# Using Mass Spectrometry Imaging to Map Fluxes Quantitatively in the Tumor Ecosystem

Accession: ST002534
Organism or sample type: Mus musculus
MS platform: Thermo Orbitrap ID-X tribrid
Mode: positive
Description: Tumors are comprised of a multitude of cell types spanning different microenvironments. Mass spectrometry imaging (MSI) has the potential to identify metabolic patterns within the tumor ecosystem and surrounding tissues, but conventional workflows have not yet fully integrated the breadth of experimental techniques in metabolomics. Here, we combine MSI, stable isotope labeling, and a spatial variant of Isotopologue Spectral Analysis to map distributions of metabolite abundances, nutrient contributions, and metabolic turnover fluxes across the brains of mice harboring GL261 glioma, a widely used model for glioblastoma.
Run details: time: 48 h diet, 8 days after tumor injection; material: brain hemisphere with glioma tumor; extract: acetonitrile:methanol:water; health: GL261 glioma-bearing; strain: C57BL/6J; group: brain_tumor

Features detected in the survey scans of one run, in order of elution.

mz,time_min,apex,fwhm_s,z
880.512,0.70,3.9e4,7,-
564.535,0.73,6.3e4,13,-
879.570,0.73,5.8e4,17,-
488.395,0.76,8.7e4,8,-
830.570,0.76,8.6e4,10,1
821.638,0.76,8.5e4,13,-
90.066,0.76,8.5e4,10,-
721.589,0.76,7.9e4,13,-
472.436,0.76,7.5e4,12,-
470.254,0.76,7.5e4,10,-
848.647,0.76,7.3e4,7,1
881.579,0.76,7.1e4,5,-
730.618,0.76,7.1e4,15,-
796.585,0.76,6.8e4,18,1
455.409,0.76,6.7e4,10,-
87.624,0.76,6.3e4,12,-
878.568,0.76,6.2e4,13,-
516.426,0.76,6.2e4,12,-
804.554,0.76,5.8e4,10,-
87.063,0.76,5.6e4,13,-
820.587,0.76,5.0e4,5,-
772.583,0.76,4.9e4,12,-
806.536,0.76,4.8e4,20,-
106.844,0.76,4.8e4,12,-
114.066,0.76,3.9e4,21,-
87.400,0.76,3.8e4,15,-
838.632,0.78,7.7e4,17,-
780.553,0.78,7.0e4,18,1
81.730,0.78,6.8e4,10,-
729.614,0.78,5.3e4,18,-
89.619,0.78,5.3e4,10,-
84.732,0.78,5.2e4,10,-
718.539,0.78,5.2e4,10,-
847.643,0.78,4.4e4,10,-
702.544,0.78,4.4e4,13,-
184.073,0.78,4.2e4,15,-
743.534,0.78,4.1e4,12,-
792.693,0.78,3.4e4,13,-
758.649,0.81,8.7e4,15,-
820.636,0.81,8.4e4,10,-
139.112,0.81,6.4e4,12,-
723.595,0.81,5.9e4,15,-
190.146,0.81,3.9e4,12,-
91.054,0.81,2.4e4,18,-
756.554,0.84,8.4e4,15,1
318.191,0.84,8.1e4,13,-
757.643,0.84,7.9e4,17,-
434.244,0.84,7.2e4,13,-
717.575,0.84,6.8e4,13,-
768.535,0.84,6.8e4,13,-
760.653,0.84,6.7e4,15,-
370.259,0.84,6.7e4,10,-
716.572,0.84,6.7e4,13,-
727.609,0.84,6.4e4,10,-
744.554,0.84,5.9e4,15,-
726.605,0.84,5.9e4,17,-
98.984,0.84,5.2e4,12,-
748.586,0.84,5.1e4,17,-
730.539,0.84,5.1e4,13,-
709.548,0.84,4.6e4,20,-
763.664,0.84,4.6e4,18,-
348.202,0.84,4.0e4,10,-
228.232,0.87,7.0e4,8,-
104.037,0.87,6.0e4,22,-
291.216,0.87,5.2e4,8,-
841.633,0.87,3.6e4,18,-
256.263,0.87,3.1e4,10,-
115.075,0.89,5.4e4,8,-
198.185,0.89,3.9e4,10,-
384.296,0.89,3.2e4,10,-
804.662,0.92,8.0e4,18,-
733.613,0.92,7.6e4,12,-
608.385,0.92,7.0e4,10,-
564.359,0.92,7.0e4,8,-
397.201,0.92,6.4e4,13,-
91.054,0.92,6.4e4,14,-
720.554,0.92,5.9e4,17,-
755.640,0.92,5.9e4,14,-
175.148,0.92,5.7e4,10,-
135.080,0.92,5.5e4,12,-
105.045,0.92,4.8e4,33,-
460.269,0.92,4.7e4,19,-
652.412,0.92,4.7e4,8,-
118.065,0.92,4.4e4,17,-
295.117,0.92,4.2e4,17,-
101.060,0.92,3.1e4,7,-
109.101,0.92,2.7e4,8,-
571.350,0.95,8.7e4,10,-
547.350,0.95,8.3e4,14,1
214.180,0.95,7.9e4,8,-
464.314,0.95,7.4e4,10,-
476.307,0.95,7.4e4,8,-
478.380,0.95,7.0e4,14,1
529.388,0.95,6.9e4,12,1
792.626,0.95,6.7e4,16,-
483.318,0.95,6.3e4,9,-
191.128,0.95,6.1e4,8,-
466.329,0.95,5.9e4,14,-
114.066,0.95,5.1e4,25,-
476.373,0.95,5.0e4,8,-
430.380,0.95,5.0e4,14,-
534.405,0.95,4.5e4,9,-
538.418,0.95,4.0e4,9,-
527.371,0.95,3.6e4,12,-
183.102,0.95,3.4e4,12,-
452.364,0.95,2.4e4,10,-
438.398,0.95,2.4e4,8,-
480.308,0.98,8.1e4,12,-
450.358,0.98,7.9e4,10,-
523.349,0.98,7.2e4,10,-
388.254,0.98,6.0e4,7,-
414.389,0.98,5.8e4,12,-
405.359,0.98,5.0e4,9,-
521.344,0.98,5.0e4,10,-
532.398,0.98,4.6e4,9,-
497.333,0.98,3.9e4,9,-
539.422,0.98,3.8e4,10,-
533.401,0.98,3.4e4,10,-
763.565,0.98,3.1e4,14,-
537.415,0.98,2.8e4,10,-
87.044,0.98,2.2e4,16,-
411.379,1.01,8.5e4,10,-
406.362,1.01,8.3e4,10,-
512.394,1.01,7.6e4,10,-
118.094,1.01,7.5e4,7,-
520.340,1.01,7.3e4,12,-
454.293,1.01,5.3e4,10,-
104.037,1.01,4.8e4,9,-
80.049,1.01,4.6e4,27,-
272.258,1.01,4.3e4,10,-
380.338,1.04,8.6e4,9,-
513.397,1.04,7.0e4,10,-
344.280,1.04,6.7e4,7,-
381.341,1.04,6.5e4,7,-
413.386,1.04,6.5e4,9,-
378.331,1.04,5.7e4,7,-
742.588,1.04,5.4e4,14,-
494.324,1.04,5.2e4,7,-
438.298,1.04,5.0e4,10,-
171.112,1.04,4.8e4,23,-
404.356,1.04,4.8e4,10,-
89.060,1.04,4.7e4,7,-
531.395,1.04,4.4e4,9,-
446.326,1.04,3.2e4,9,-
120.081,1.04,2.4e4,14,-
515.345,1.07,7.6e4,7,-
138.091,1.07,6.6e4,9,-
166.086,1.07,4.2e4,11,-
739.586,1.07,3.2e4,17,-
235.164,1.09,6.3e4,5,-
105.045,1.09,4.5e4,11,-
104.070,1.09,4.0e4,13,-
190.105,1.09,3.8e4,5,-
130.086,1.09,2.6e4,5,-
116.071,1.09,2.4e4,7,-
86.060,1.09,2.0e4,9,-
790.558,1.09,1.8e4,20,-
127.072,1.12,7.9e4,6,-
123.964,1.12,4.5e4,9,-
146.979,1.12,3.9e4,11,-
743.599,1.12,3.3e4,17,-
112.050,1.12,2.2e4,9,-
139.050,1.12,2.1e4,9,-
134.081,1.12,1.3e4,17,-
784.583,1.16,8.6e4,15,-
80.049,1.16,8.4e4,7,-
102.128,1.16,4.5e4,58,-
795.632,1.16,1.7e4,9,-
744.553,1.16,1.5e4,15,-
88.112,1.16,1.2e4,7,-
127.073,1.19,7.1e4,11,-
822.641,1.19,1.7e4,11,-
530.441,1.19,1.6e4,11,-
119.085,1.19,1.4e4,9,-
725.531,1.19,1.4e4,25,-
779.573,1.19,1.3e4,26,-
796.585,1.19,1.2e4,13,-
131.118,1.19,1.1e4,13,-
796.566,1.19,1.1e4,30,-
158.154,1.19,9.2e3,15,-
118.086,1.19,8.9e3,15,-
472.435,1.19,8.5e3,11,-
777.611,1.19,6.6e3,13,-
96.044,1.22,1.8e4,9,-
80.045,1.22,6.4e3,13,-
124.052,1.25,1.5e4,8,-
760.653,1.25,1.4e4,17,-
93.045,1.25,1.2e4,15,-
81.730,1.25,8.2e3,23,-
86.952,1.25,6.8e3,19,-
701.559,1.25,6.1e3,21,-
163.133,1.25,5.6e3,30,-
123.052,1.28,4.5e4,8,-
702.543,1.28,1.6e4,21,1
778.570,1.28,1.6e4,25,-
116.143,1.28,1.3e4,17,-
806.675,1.28,1.0e4,9,-
780.591,1.28,1.0e4,34,-
812.545,1.28,9.9e3,24,-
724.598,1.28,9.6e3,17,-
202.228,1.28,8.5e3,13,-
839.635,1.28,7.6e3,11,-
251.185,1.28,6.0e3,19,-
152.057,1.28,5.2e3,13,-
119.060,1.31,2.9e4,11,-
96.044,1.31,2.3e4,6,-
153.066,1.31,1.3e4,19,-
154.050,1.31,1.0e4,17,-
816.623,1.31,1.0e4,21,1
130.159,1.34,2.2e4,30,-
741.584,1.34,1.7e4,11,-
88.112,1.34,1.4e4,13,-
171.149,1.34,5.4e3,11,-
95.060,1.37,8.3e3,13,-
773.551,1.37,3.8e3,15,-
740.588,1.41,1.3e4,15,-
752.630,1.41,1.2e4,11,-
763.664,1.41,7.1e3,15,-
773.571,1.41,5.1e3,15,-
714.564,1.41,4.1e3,19,-
93.040,1.44,2.8e4,8,-
220.118,1.44,9.0e3,9,-
133.063,1.47,1.4e4,17,-
741.591,1.47,1.1e4,25,-
133.086,1.50,2.2e4,9,-
138.091,1.50,1.9e4,9,-
123.080,1.50,7.6e3,34,-
93.034,1.50,6.9e3,39,-
103.075,1.50,6.9e3,23,-
762.662,1.50,6.5e3,11,-
729.615,1.50,5.1e3,13,-
110.060,1.50,3.0e3,13,-
145.133,1.53,1.2e4,13,-
80.037,1.53,5.3e3,13,-
322.274,1.56,2.4e4,41,-
158.154,1.56,9.6e3,21,-
212.092,1.60,3.4e4,11,-
93.045,1.60,1.4e4,28,-
133.063,1.60,1.2e4,10,-
90.091,1.60,1.2e4,23,-
198.149,1.60,5.1e3,15,-
117.032,1.60,3.8e3,11,-
97.065,1.60,3.3e3,13,-
81.044,1.63,5.0e4,23,-
162.058,1.63,1.8e4,15,-
106.053,1.63,1.5e4,25,-
171.149,1.63,8.1e3,37,-
536.165,1.63,6.3e3,28,-
429.377,1.63,5.5e3,23,-
791.562,1.63,5.3e3,13,-
576.410,1.63,5.3e3,15,-
106.048,1.63,4.1e3,15,-
466.329,1.66,1.5e4,15,-
532.385,1.66,5.7e3,21,-
754.568,1.66,4.0e3,19,-
526.293,1.69,4.2e4,17,1
100.076,1.69,3.7e4,17,-
130.159,1.69,3.1e4,17,-
108.081,1.69,2.5e4,15,-
745.605,1.69,1.8e4,21,-
121.966,1.69,1.6e4,11,-
104.071,1.69,1.6e4,9,-
116.143,1.69,1.3e4,21,-
206.154,1.69,1.3e4,24,-
199.180,1.69,9.9e3,52,-
412.382,1.69,8.8e3,17,-
166.086,1.69,7.6e3,15,-
652.570,1.69,7.3e3,26,-
740.590,1.69,6.4e3,11,-
222.149,1.69,6.3e3,34,-
569.343,1.69,6.3e3,21,-
444.332,1.69,6.0e3,21,-
91.054,1.72,6.8e4,8,-
665.583,1.72,5.2e4,19,1
276.269,1.72,2.1e4,19,1
464.313,1.72,1.9e4,11,-
132.056,1.72,1.6e4,20,-
150.091,1.72,1.6e4,9,-
194.084,1.72,1.4e4,13,-
503.296,1.72,1.3e4,11,-
408.369,1.72,1.1e4,17,-
88.112,1.72,1.1e4,19,-
531.395,1.72,8.6e3,11,-
290.269,1.72,8.0e3,26,-
94.065,1.72,7.7e3,11,-
488.358,1.72,7.6e3,19,-
400.244,1.72,7.3e3,11,-
537.415,1.72,7.1e3,17,-
192.138,1.72,6.9e3,13,-
409.372,1.72,6.9e3,21,-
534.405,1.72,6.7e3,15,-
538.418,1.72,6.3e3,13,-
274.274,1.72,6.3e3,13,-
813.684,1.72,5.0e3,32,-
625.550,1.72,4.0e3,11,-
527.381,1.75,4.1e4,17,1
212.092,1.75,3.6e4,15,-
544.340,1.75,2.8e4,17,1
529.303,1.75,2.0e4,13,-
483.318,1.75,1.9e4,9,-
547.350,1.75,1.4e4,19,-
691.598,1.75,1.4e4,19,-
401.346,1.75,1.4e4,13,-
152.070,1.75,1.4e4,8,-
505.303,1.75,1.3e4,9,-
692.602,1.75,1.1e4,11,-
118.086,1.75,9.8e3,37,-
228.269,1.75,9.4e3,15,-
532.398,1.75,8.1e3,15,-
403.232,1.75,6.9e3,42,-
539.421,1.75,6.0e3,17,-
404.355,1.75,5.7e3,21,-
681.577,1.75,5.3e3,11,-
512.416,1.75,4.7e3,15,-
288.289,1.75,4.7e3,15,-
136.076,1.75,4.2e3,42,-
816.621,1.75,4.1e3,9,-
300.290,1.78,8.4e4,13,1
482.324,1.78,8.1e4,13,1
507.377,1.78,6.7e4,13,-
282.279,1.78,6.4e4,11,1
138.091,1.78,5.4e4,19,-
504.367,1.78,5.3e4,11,-
525.365,1.78,4.4e4,17,1
511.390,1.78,4.4e4,13,-
372.311,1.78,3.7e4,11,1
480.308,1.78,2.7e4,11,1
513.397,1.78,2.7e4,13,1
438.298,1.78,2.4e4,11,1
280.263,1.78,2.4e4,9,-
651.567,1.78,1.9e4,19,-
523.349,1.78,1.5e4,11,-
529.388,1.78,1.5e4,17,-
444.236,1.78,1.4e4,28,-
380.337,1.78,1.2e4,11,-
227.175,1.78,1.0e4,11,-
379.334,1.78,9.4e3,8,-
158.154,1.78,9.0e3,11,-
535.408,1.78,7.7e3,11,-
188.070,1.78,7.5e3,32,-
116.037,1.78,7.3e3,22,-
413.386,1.78,5.3e3,13,-
506.373,1.82,7.0e4,11,-
505.370,1.82,6.2e4,13,-
509.383,1.82,6.1e4,13,-
508.380,1.82,5.9e4,11,-
503.363,1.82,5.5e4,11,-
239.139,1.82,5.0e4,17,1
146.980,1.82,4.9e4,24,-
430.348,1.82,4.8e4,7,-
454.293,1.82,4.8e4,9,1
510.387,1.82,4.6e4,11,-
502.360,1.82,4.1e4,11,-
512.394,1.82,3.5e4,13,-
91.053,1.82,3.0e4,9,-
393.329,1.82,2.9e4,11,2
298.274,1.82,2.9e4,11,-
130.085,1.82,2.8e4,9,-
370.295,1.82,2.3e4,11,-
494.324,1.82,1.7e4,9,-
152.071,1.82,1.6e4,11,-
119.060,1.82,1.5e4,9,-
124.052,1.82,1.4e4,7,-
121.966,1.82,1.4e4,7,-
132.102,1.82,1.2e4,15,-
80.045,1.82,1.1e4,13,-
421.342,1.82,1.1e4,13,-
90.091,1.82,1.1e4,9,-
123.964,1.82,1.1e4,22,-
166.086,1.82,1.0e4,11,-
124.076,1.82,9.9e3,18,-
74.096,1.82,9.8e3,30,-
111.055,1.82,9.0e3,24,-
70.065,1.82,8.0e3,7,-
193.133,1.82,6.6e3,30,-
313.119,1.82,6.6e3,17,-
107.060,1.82,6.3e3,18,-
151.087,1.82,4.9e3,15,-
75.010,1.82,4.9e3,26,-
145.985,1.82,4.6e3,48,-
242.280,1.85,8.4e4,5,1
636.165,1.85,7.9e4,7,1
270.315,1.85,6.5e4,7,-
256.300,1.85,4.8e4,13,1
136.062,1.85,4.3e4,15,-
93.045,1.85,4.2e4,9,-
171.113,1.85,3.3e4,11,-
123.050,1.85,3.2e4,7,-
517.351,1.85,2.5e4,5,-
125.059,1.85,2.3e4,5,-
242.278,1.85,2.2e4,5,-
206.139,1.85,2.1e4,7,-
284.331,1.85,1.9e4,7,-
153.064,1.85,1.9e4,9,-
154.049,1.85,1.6e4,7,-
88.112,1.85,1.6e4,16,-
86.096,1.85,1.5e4,7,-
120.081,1.85,1.4e4,9,-
124.087,1.85,1.3e4,15,-
125.071,1.85,9.8e3,17,-
